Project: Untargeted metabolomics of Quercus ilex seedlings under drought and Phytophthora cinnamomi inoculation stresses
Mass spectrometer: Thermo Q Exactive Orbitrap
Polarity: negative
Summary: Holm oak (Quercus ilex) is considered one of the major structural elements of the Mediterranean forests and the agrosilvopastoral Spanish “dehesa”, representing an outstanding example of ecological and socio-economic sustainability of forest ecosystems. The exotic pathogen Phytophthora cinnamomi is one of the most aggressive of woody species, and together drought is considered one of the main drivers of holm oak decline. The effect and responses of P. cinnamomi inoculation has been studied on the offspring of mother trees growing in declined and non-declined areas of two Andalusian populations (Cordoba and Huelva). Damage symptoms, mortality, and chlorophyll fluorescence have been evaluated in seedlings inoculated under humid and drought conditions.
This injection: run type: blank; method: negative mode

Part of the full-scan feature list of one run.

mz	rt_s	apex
289.9341	445	4.6e5
144.9233	445	2.9e6
117.9286	445	2.9e6
101.9338	445	2.3e6
118.9266	445	7.5e5
113.5559	445	5.1e5
101.9337	447	2.5e6
112.4185	447	7.8e5
113.5567	447	7.7e5
439.8880	448	2.5e5
146.9612	449	2.2e5
78.9590	449	2.4e6
112.9454	449	3.7e5
159.1025	449	3.4e5
112.9813	449	2.8e6
117.9286	450	2.7e6
112.4196	450	4.5e5
101.9337	450	2.4e6
112.9895	450	2.2e6
113.5566	450	5.5e5
162.0196	450	7.6e5
89.0244	451	8.4e5
173.0454	451	4.6e5
112.4209	451	2.6e5
113.5574	452	4.9e5
117.9286	452	2.9e6
113.5707	452	1.9e5
96.9663	452	1.7e5
110.9849	452	1.7e5
112.4045	452	1.7e5
101.9337	452	2.4e6
112.4198	452	5.2e5
112.4179	453	5.4e5
78.9590	454	2.4e6
228.1603	454	3.6e5
112.9896	455	2.2e6
112.4194	455	6.8e5
169.0869	455	3.5e5
96.9727	455	1.9e5
113.5558	456	7.0e5
99.9256	456	8.2e5
117.9286	458	3.0e6
104.9538	458	4.6e5
100.9369	458	1.6e5
215.0512	458	1.7e5
101.9337	459	2.5e6
78.9590	459	2.3e6
421.1867	459	2.9e5
113.5709	459	1.6e5
89.0244	459	9.8e5
99.9257	460	8.5e5
113.5564	460	6.4e5
113.0118	461	1.8e5
190.9485	461	2.8e5
248.9730	461	1.9e5
188.9515	462	3.8e5
78.9590	462	2.1e6
173.1182	463	1.5e5
304.8745	463	2.8e5
117.9286	463	3.0e6
112.4182	463	7.8e5
255.0725	464	2.4e5
113.5708	464	1.9e5
78.9590	465	2.2e6
117.9286	465	3.1e6
144.9233	465	3.0e6
221.0818	466	3.5e5
78.9590	467	2.1e6
146.9612	467	2.3e5
248.9467	468	2.0e5
101.9337	468	2.5e6
248.9733	469	2.2e5
112.4190	469	6.9e5
173.1182	469	4.0e5
78.9590	469	2.3e6
113.5566	469	7.1e5
112.4198	469	6.8e5
293.0490	469	4.6e5
305.0488	469	2.1e5
113.5542	469	1.9e5
144.9233	470	2.8e6
172.9411	470	1.6e5
101.9337	470	2.4e6
102.9567	470	1.3e6
99.9256	471	8.5e5
215.1287	471	5.9e5
237.1109	471	1.5e5
119.0347	472	3.8e5
116.9327	472	1.9e5
78.9590	473	2.2e6
118.9266	473	8.4e5
91.0036	474	3.5e6
199.1338	475	3.0e5
78.9590	476	2.3e6
226.0647	476	2.2e5
431.1919	476	1.8e5
96.9735	477	1.7e5
112.4179	479	6.7e5
78.9590	480	2.0e6
118.9266	480	7.1e5
132.9482	480	1.6e5
113.5545	480	3.7e5
131.9442	481	1.2e6
99.9256	481	8.4e5
78.9590	481	2.3e6
135.0298	481	1.6e5
113.5567	482	8.3e5
112.4186	482	8.0e5
116.9328	482	1.9e5
253.1443	482	2.8e5
419.0747	482	1.5e5
305.0817	482	1.4e6
193.0868	482	1.0e6
100.9369	482	1.6e5
118.9266	483	6.8e5
251.1285	483	1.7e5
112.4041	484	1.7e5
112.4183	485	6.6e5
246.8863	485	4.0e5
110.9847	485	1.7e5
251.0923	485	1.6e5
242.1761	485	3.0e6
310.1634	485	4.2e5
177.0921	485	1.6e5
207.1025	486	1.7e5
112.9813	486	2.7e6
112.4193	486	7.2e5
215.9214	487	2.5e5
113.5570	487	4.5e5
116.9241	488	1.6e5
117.9286	488	3.0e6
89.0243	488	8.8e5
113.5575	488	5.2e5
357.9215	488	2.3e5
354.8515	488	2.0e5
171.0199	489	6.4e5
96.9725	489	1.7e5
193.0715	489	1.7e5
144.9233	489	2.9e6
118.9266	489	6.8e5
118.9266	491	7.1e5
78.9590	491	1.9e6
387.1142	491	1.7e5
113.5552	492	4.2e5
248.9734	493	2.4e5
112.4048	493	1.9e5
173.1182	494	5.2e5
78.9590	494	2.2e6
144.9233	494	3.1e6
113.5571	494	4.5e5
431.2285	494	1.7e5
89.0243	495	8.2e5
78.9589	495	2.2e6
114.9339	495	1.4e6
102.9567	495	1.4e6
184.9158	495	1.3e6
185.9160	495	1.9e5
117.9286	496	3.0e6
193.0602	496	1.6e5
100.9368	497	1.7e5
113.5569	498	6.6e5
113.0240	498	6.5e5
112.4181	498	6.4e5
248.9734	498	2.2e5
144.9233	499	3.0e6
297.1704	499	4.2e5
248.9467	500	2.1e5
148.9187	501	2.6e5
117.9286	501	2.9e6
112.4179	501	6.5e5
113.5577	501	6.0e5
131.9442	501	1.3e6
295.1547	501	2.7e5
229.1444	502	4.5e5
244.8972	502	2.7e5
78.9590	503	2.0e6
113.5565	503	8.5e5
112.4195	503	8.3e5
96.9719	503	2.5e5
112.4182	503	7.8e5
116.9241	503	1.7e5
113.9849	503	1.5e5
207.1389	503	1.2e6
116.9326	504	1.9e5
280.8980	504	5.3e5
286.8639	504	1.6e5
295.1548	506	2.2e5
78.9590	507	2.1e6
116.9326	507	1.9e5
169.0141	508	8.8e5
99.9256	508	9.2e5
227.1288	509	1.8e5
375.1031	510	2.2e5
144.9233	510	3.1e6
239.1288	510	2.0e6
195.1388	510	3.1e5
96.9715	510	2.1e5
102.9567	510	1.2e6
307.1161	510	3.4e5
118.9266	510	7.5e5
146.9384	511	4.1e5
249.0776	512	2.1e5
248.9467	512	2.2e5
78.9590	513	2.0e6
112.9954	514	2.7e5
91.0036	515	3.2e6
99.9256	515	9.0e5
113.1530	515	2.0e5
112.4183	516	8.2e5
113.5568	516	8.6e5
118.9266	516	7.0e5
252.9033	516	5.7e5
237.1496	517	1.9e5
112.4173	517	4.8e5
315.1811	517	2.5e5
91.0036	517	3.3e6
248.9735	518	2.3e5
131.9442	519	1.3e6
429.1503	519	1.3e6
236.1052	519	1.3e6
391.1523	519	6.1e5
413.1343	519	4.3e5
423.1335	519	2.4e5
565.1250	519	2.2e5
180.0594	519	2.1e5
248.9467	519	2.1e5
481.1221	519	1.9e5
221.1544	519	1.2e6
220.1464	519	5.3e5
497.1383	519	5.0e5
248.9734	519	2.5e5
116.9329	519	1.9e5
351.1344	519	1.8e5
112.4186	519	8.6e5
407.1685	519	2.6e5
491.1210	519	1.8e5
113.5560	520	9.8e5
112.4189	520	9.8e5
99.9257	520	9.3e5
118.9266	520	7.4e5
96.9710	520	2.7e5
78.9590	521	2.0e6
255.1059	521	1.0e6
248.5814	521	5.1e5
204.9704	521	1.8e5
248.9734	521	2.1e5
96.9726	522	1.8e5
118.9266	522	7.4e5
180.9220	523	1.9e5
145.9307	524	5.7e5
179.1077	524	1.6e5
309.1705	524	3.9e5
101.9338	524	2.6e6
224.0927	525	3.1e5
113.5576	526	7.0e5
116.9241	526	1.5e5
113.5562	526	9.7e5
144.9233	527	3.3e6
112.4196	527	7.2e5
118.9266	528	6.7e5
232.9147	528	2.9e5
117.9286	528	2.7e6
113.5576	528	6.4e5
325.2011	528	1.9e5
295.1547	529	1.8e5
243.1600	529	5.1e5
268.8682	529	2.9e5
187.1339	530	4.2e5
113.0114	530	1.8e5
194.0821	530	2.2e6
308.0749	530	5.2e5
96.9717	530	1.8e5
271.0973	531	1.8e5
145.9307	531	4.9e5
248.0798	531	1.7e6
248.9734	531	2.7e5
215.9936	532	1.9e5
112.4200	532	4.2e5
112.9896	533	2.5e6
227.1650	533	1.8e5
118.9266	534	6.8e5
144.9233	535	3.2e6
131.9442	535	1.5e6
113.5706	536	2.0e5
235.1702	536	6.8e5
225.8970	536	1.5e5
99.9257	537	9.4e5
284.8775	537	3.6e5
99.9256	538	9.3e5
112.4192	539	5.7e5
113.5566	539	6.9e5
285.1259	539	2.7e5
118.9266	540	7.3e5
112.4177	540	6.6e5
426.9675	540	2.4e5
331.2487	540	1.8e6
99.9256	540	1.0e6
399.2361	540	3.4e5
113.5581	541	5.1e5
320.8906	541	5.3e5
322.8867	541	1.7e5
91.0036	542	3.4e6
114.9491	542	1.9e5
112.4189	543	6.0e5
96.9722	543	1.5e5
336.8556	543	2.1e5
412.9662	544	1.7e6
99.9256	544	9.4e5
112.4174	544	5.5e5
314.8736	544	1.9e5
113.5561	544	7.0e5
368.9762	544	5.7e5
464.8535	544	1.5e5
131.9442	545	1.6e6
112.4182	545	6.8e5
144.9233	546	3.2e6
192.9286	546	9.3e5
112.4043	546	2.0e5
98.9391	547	9.7e5
91.0036	547	3.4e6
99.9256	547	8.2e5
163.0611	547	2.8e5
96.9714	548	2.2e5
78.9589	549	1.8e6
267.9188	549	2.9e5
404.8427	549	2.0e5
113.5565	550	5.5e5
112.4188	550	5.4e5
257.0483	550	1.5e5
100.9301	551	1.6e5
118.9266	551	6.8e5
128.9283	551	2.1e5
91.0036	552	3.2e6
257.1757	552	2.4e5
269.1216	553	2.7e6
337.1089	553	2.7e5
365.2179	553	1.7e5
112.4195	553	4.0e5
99.9256	553	9.5e5
266.1032	553	2.7e5
96.9721	554	1.8e5
131.9442	554	1.5e6
279.1597	554	2.2e5
425.9095	555	1.8e5
239.0673	556	4.1e5
116.9328	557	1.8e5
233.1545	557	1.1e6
201.1495	559	1.5e5
343.2123	559	2.0e5
96.9714	559	1.9e5
241.0719	560	2.3e5
78.9590	560	1.8e6
112.4211	561	2.3e5
78.9589	562	1.8e6
387.2861	562	7.1e5
113.5567	562	7.2e5
112.4180	562	7.0e5
118.9266	563	6.6e5
255.0878	563	3.1e5
112.4161	563	2.5e5
312.9352	563	1.6e5
337.1185	563	3.1e5
199.9315	564	1.6e5
144.9233	564	3.1e6
131.9442	564	1.5e6
92.0069	564	1.6e5
99.9257	565	1.1e6
112.4201	565	1.6e5
470.8824	565	1.6e5
91.0036	566	3.3e6
144.9233	566	3.0e6
113.0258	566	3.6e5
380.8722	566	1.9e5
472.8303	566	1.7e5
98.9391	566	1.1e6
113.5564	566	9.8e5
112.4187	566	9.7e5
114.9492	566	1.8e5
131.9442	567	1.5e6
91.0036	567	3.3e6
144.9233	567	3.2e6
113.5547	567	6.3e5
113.5708	567	2.1e5
112.4043	567	1.9e5
102.9567	568	1.4e6
118.9266	568	6.9e5
458.8621	568	1.6e5
112.9896	568	2.7e6
145.9307	568	3.7e5
543.2959	569	3.6e5
657.2886	569	4.5e5
675.2469	569	1.9e5
277.1442	570	7.4e5
112.4180	570	8.5e5
367.1910	570	5.8e5
345.1316	570	1.9e5
158.9784	570	2.8e6
283.1372	570	1.6e6
351.1243	570	2.1e5
113.5568	571	9.0e5
